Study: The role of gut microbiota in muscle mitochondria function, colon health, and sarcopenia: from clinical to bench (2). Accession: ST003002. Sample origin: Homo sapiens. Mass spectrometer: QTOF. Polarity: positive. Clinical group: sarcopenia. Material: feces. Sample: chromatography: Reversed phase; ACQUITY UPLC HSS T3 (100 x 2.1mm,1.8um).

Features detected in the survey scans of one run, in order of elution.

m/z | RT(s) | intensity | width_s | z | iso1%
377.233 | 232 | 7.1e2 | 3 | - | -
382.189 | 232 | 6.4e2 | 3 | - | -
383.203 | 232 | 6.0e2 | 16 | - | -
371.199 | 232 | 5.9e2 | 2 | - | -
459.132 | 232 | 5.5e2 | 2 | - | -
115.076 | 232 | 5.3e2 | 4 | - | -
381.188 | 232 | 4.8e2 | 23 | - | -
382.097 | 232 | 4.6e2 | 2 | - | -
323.147 | 232 | 4.5e2 | 10 | - | -
297.131 | 232 | 4.2e2 | 7 | - | -
309.131 | 232 | 4.1e2 | 40 | - | -
367.209 | 232 | 3.6e2 | 15 | - | -
379.175 | 232 | 3.5e2 | 3 | - | -
409.219 | 232 | 3.3e2 | 17 | - | -
353.156 | 232 | 3.2e2 | 2 | - | -
595.346 | 232 | 3.2e2 | 5 | - | -
341.136 | 232 | 3.0e2 | 2 | - | -
86.507 | 233 | 8.7e2 | 3 | - | -
350.233 | 233 | 8.3e2 | 4 | - | -
421.196 | 233 | 6.9e2 | 3 | - | -
421.305 | 233 | 6.7e2 | 2 | - | -
365.194 | 233 | 3.9e2 | 16 | - | -
397.182 | 233 | 3.7e2 | 3 | - | -
335.148 | 233 | 3.4e2 | 11 | - | -
232.028 | 233 | 1.4e3 | 3 | - | -
273.063 | 233 | 1.0e3 | 2 | - | -
167.117 | 233 | 8.8e2 | 2 | - | -
183.101 | 233 | 7.0e2 | 19 | - | -
253.104 | 233 | 4.6e2 | 2 | - | -
491.189 | 234 | 6.7e2 | 2 | - | -
460.233 | 234 | 4.8e2 | 3 | - | -
341.169 | 234 | 4.6e2 | 2 | - | -
223.094 | 234 | 4.6e2 | 33 | - | -
378.229 | 234 | 4.1e2 | 4 | - | -
123.081 | 234 | 3.7e2 | 15 | - | -
426.242 | 234 | 3.0e2 | 4 | - | -
210.114 | 234 | 3.0e2 | 3 | - | -
307.164 | 234 | 7.6e2 | 3 | - | -
329.147 | 234 | 5.0e2 | 2 | - | -
212.129 | 234 | 4.6e2 | 28 | - | -
155.107 | 234 | 4.4e2 | 27 | - | -
357.235 | 234 | 3.9e2 | 2 | - | -
259.201 | 234 | 3.7e2 | 2 | - | -
496.302 | 234 | 3.6e2 | 4 | - | -
717.364 | 235 | 6.9e2 | 2 | - | -
265.142 | 235 | 4.4e2 | 32 | - | -
362.172 | 235 | 1.5e3 | 3 | - | -
363.177 | 235 | 6.2e2 | 15 | - | -
100.076 | 235 | 5.1e2 | 6 | - | -
125.096 | 235 | 3.4e2 | 11 | - | -
321.171 | 235 | 3.3e2 | 16 | - | -
357.145 | 236 | 3.6e2 | 2 | - | -
377.163 | 236 | 3.2e2 | 6 | - | -
426.152 | 236 | 3.0e2 | 3 | - | -
145.134 | 236 | 1.2e3 | 3 | - | -
196.097 | 236 | 4.2e2 | 11 | - | -
443.131 | 236 | 2.9e2 | 2 | - | -
399.246 | 237 | 1.4e3 | 3 | 2 | 29
401.724 | 237 | 1.1e3 | 2 | 2 | 50
801.386 | 237 | 7.7e2 | 2 | - | -
292.191 | 237 | 5.5e2 | 3 | - | -
390.733 | 237 | 3.6e2 | 2 | - | -
594.257 | 237 | 3.0e2 | 3 | - | -
180.102 | 237 | 1.3e3 | 4 | - | -
483.249 | 237 | 7.8e2 | 3 | - | -
518.317 | 237 | 7.4e2 | 5 | - | -
241.144 | 237 | 5.6e2 | 42 | - | -
85.065 | 237 | 3.9e2 | 18 | - | -
305.185 | 238 | 8.7e2 | 4 | - | -
520.794 | 238 | 7.8e2 | 5 | 2 | 50
534.347 | 238 | 4.9e2 | 2 | - | -
1018.595 | 238 | 3.4e2 | 3 | - | -
380.243 | 238 | 6.8e2 | 5 | - | -
265.104 | 238 | 6.0e2 | 9 | - | -
413.208 | 238 | 5.5e2 | 3 | - | -
326.207 | 238 | 4.2e2 | 2 | - | -
417.215 | 239 | 5.7e2 | 4 | - | -
363.131 | 239 | 8.3e2 | 5 | - | -
126.092 | 239 | 7.5e2 | 6 | - | -
381.727 | 239 | 6.8e2 | 2 | - | -
379.248 | 239 | 6.7e2 | 2 | - | -
761.390 | 239 | 4.8e2 | 2 | - | -
136.076 | 239 | 3.8e2 | 2 | - | -
307.165 | 240 | 1.0e3 | 2 | - | -
239.163 | 240 | 4.1e2 | 26 | - | -
195.137 | 240 | 3.0e2 | 5 | - | -
351.195 | 240 | 1.4e3 | 6 | 1 | 27
329.147 | 240 | 5.5e2 | 2 | - | -
253.143 | 240 | 5.4e2 | 34 | - | -
154.097 | 240 | 4.1e2 | 3 | - | -
1067.576 | 240 | 3.5e2 | 3 | - | -
384.204 | 240 | 3.2e2 | 2 | - | -
175.028 | 240 | 3.2e2 | 6 | - | -
540.330 | 241 | 1.4e3 | 4 | 2 | 50
226.144 | 241 | 6.8e2 | 4 | - | -
1062.622 | 241 | 3.9e2 | 3 | - | -
127.076 | 241 | 3.3e2 | 19 | - | -
210.113 | 241 | 3.2e2 | 6 | - | -
421.260 | 241 | 1.4e3 | 3 | 2 | 38
542.807 | 241 | 1.4e3 | 4 | 2 | 53
